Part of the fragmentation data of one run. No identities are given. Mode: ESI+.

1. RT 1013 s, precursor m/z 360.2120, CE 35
148.065, 7
185.121, 16
212.999, 100
342.038, 3

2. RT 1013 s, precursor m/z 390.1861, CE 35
148.060, 13
225.029, 4
243.126, 9
354.125, 11
372.124, 100
380.932, 3

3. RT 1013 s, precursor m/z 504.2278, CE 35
147.017, 14
226.030, 2
245.061, 30
260.166, 70
313.074, 4
329.977, 8
358.060, 100
468.287, 10
469.317, 7
486.213, 43
487.296, 4

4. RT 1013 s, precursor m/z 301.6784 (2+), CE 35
132.056, 4
228.099, 3
269.967, 5
275.182, 2
278.598, 11
283.971, 9
292.923, 100
342.276, 3
375.231, 5
471.288, 44
585.400, 2

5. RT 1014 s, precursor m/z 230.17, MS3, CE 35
69.836, 8
115.960, 7
133.037, 31
212.141, 7
213.056, 100

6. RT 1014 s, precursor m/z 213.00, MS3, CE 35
185.110, 100

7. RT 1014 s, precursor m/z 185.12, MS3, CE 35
72.018, 12
85.888, 100
99.897, 5
156.892, 10

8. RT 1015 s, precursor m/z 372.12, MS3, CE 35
130.050, 10
148.043, 100
197.183, 3
224.996, 44
326.095, 5
354.146, 97

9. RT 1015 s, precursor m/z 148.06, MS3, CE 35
101.976, 16
129.943, 100

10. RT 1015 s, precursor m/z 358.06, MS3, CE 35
217.137, 6
245.052, 100
298.402, 3
313.271, 5
322.198, 2
329.819, 30
340.285, 6

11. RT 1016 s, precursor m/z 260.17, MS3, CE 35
85.902, 4
129.031, 3
130.025, 6
146.989, 46
225.007, 4
226.138, 3
242.161, 17
243.139, 100

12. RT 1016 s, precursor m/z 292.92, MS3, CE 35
243.349, 2
252.120, 3
261.153, 23
270.003, 70
275.126, 40
278.696, 13
284.006, 100
284.753, 7

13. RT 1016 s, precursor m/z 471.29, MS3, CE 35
244.207, 4
297.175, 5
307.956, 2
309.060, 3
326.991, 8
339.285, 6
343.497, 9
354.399, 3
355.272, 3
372.465, 3
426.494, 4
435.310, 18
436.224, 27
443.236, 3
453.269, 100
454.237, 82

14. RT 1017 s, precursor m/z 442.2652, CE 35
213.143, 4
230.096, 100

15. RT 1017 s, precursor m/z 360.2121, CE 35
148.003, 7
185.070, 15
213.027, 100

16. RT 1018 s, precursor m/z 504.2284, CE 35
146.986, 15
244.926, 32
260.196, 59
329.943, 4
358.051, 100
406.103, 5
450.354, 16
458.038, 21
468.385, 12
469.146, 8
486.264, 47

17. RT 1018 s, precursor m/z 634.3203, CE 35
213.213, 5
260.168, 18
261.071, 10
278.067, 18
339.148, 8
357.249, 16
370.436, 4
385.954, 3
406.314, 44
450.256, 4
467.427, 21
468.498, 8
470.284, 6
485.376, 100
487.260, 10
519.410, 55
535.826, 5
584.775, 9
598.565, 8
599.481, 11
616.348, 16
617.430, 28

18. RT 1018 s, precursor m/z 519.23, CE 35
148.041, 6
197.149, 8
218.255, 3
225.106, 29
241.068, 20
243.140, 2
259.109, 100
277.070, 66
326.120, 11
344.265, 3
354.127, 93
372.141, 44
401.320, 3
421.230, 3
435.390, 4
465.313, 8
473.160, 3
483.233, 28
501.314, 78

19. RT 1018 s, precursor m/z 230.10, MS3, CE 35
69.969, 6
115.966, 6
132.956, 28
195.248, 2
212.018, 8
213.114, 100

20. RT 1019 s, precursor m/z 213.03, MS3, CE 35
185.088, 100

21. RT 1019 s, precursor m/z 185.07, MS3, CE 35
85.930, 100
99.998, 3
156.876, 22

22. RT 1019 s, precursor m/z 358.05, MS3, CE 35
245.070, 100
297.547, 2
298.175, 7
312.223, 4
313.141, 3
329.893, 22
330.556, 5
340.228, 12

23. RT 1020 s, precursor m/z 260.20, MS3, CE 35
146.948, 64
223.955, 3
225.115, 17
226.142, 16
242.111, 19
243.158, 100

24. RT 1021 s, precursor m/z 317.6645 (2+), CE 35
150.003, 3
201.136, 25
228.949, 55
270.873, 2
294.601, 12
299.844, 2
308.885, 60
374.512, 3
389.247, 3
406.279, 100
485.473, 10

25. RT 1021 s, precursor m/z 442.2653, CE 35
134.127, 3
212.964, 3
214.071, 6
230.073, 100
231.121, 61
269.231, 11
325.014, 2
397.196, 4
406.877, 3
425.383, 5
426.197, 6
432.257, 3

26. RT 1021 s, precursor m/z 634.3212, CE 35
260.231, 14
261.105, 7
278.083, 18
339.183, 7
355.876, 5
357.292, 4
406.269, 29
453.870, 6
467.465, 37
468.450, 9
470.074, 7
485.415, 100
488.296, 19
512.614, 4
517.931, 5
519.340, 65
519.943, 6
585.025, 6
599.511, 5
616.328, 22
617.373, 17
625.436, 26

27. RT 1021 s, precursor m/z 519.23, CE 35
147.883, 5
197.096, 5
225.058, 39
241.059, 14
242.907, 4
259.122, 82
277.187, 65
326.171, 7
354.047, 100
372.235, 46
401.204, 4
455.161, 4
465.155, 3
483.295, 28
501.170, 61

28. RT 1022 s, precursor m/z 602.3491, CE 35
226.105, 16
243.186, 14
244.122, 42
325.228, 21
326.291, 15
343.206, 17
357.265, 20
358.249, 16
375.191, 43
411.311, 13
436.272, 25
453.271, 36
454.284, 43
471.282, 43
474.302, 22
489.311, 30
556.505, 13
567.407, 23
568.490, 16
584.371, 56
585.415, 100
586.530, 18

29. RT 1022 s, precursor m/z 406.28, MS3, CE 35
129.093, 9
203.639, 3
213.113, 7
240.354, 16
242.900, 14
257.218, 17
260.170, 100
261.134, 57
278.093, 97
371.287, 12
372.328, 8
388.057, 11
389.263, 28

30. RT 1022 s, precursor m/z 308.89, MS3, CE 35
129.124, 5
146.944, 8
183.124, 9
201.298, 11
225.724, 27
226.365, 31
229.051, 34
234.758, 14
253.147, 4
256.734, 12
261.737, 100
262.692, 4
265.315, 6
277.265, 30
278.934, 11
281.911, 11
285.701, 42
286.557, 14
290.796, 19
294.803, 4
299.450, 20
300.338, 70

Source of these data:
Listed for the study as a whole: food metagenome, blank sample
MS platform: LTQ-FT (Thermo Fisher Scientific)
Sample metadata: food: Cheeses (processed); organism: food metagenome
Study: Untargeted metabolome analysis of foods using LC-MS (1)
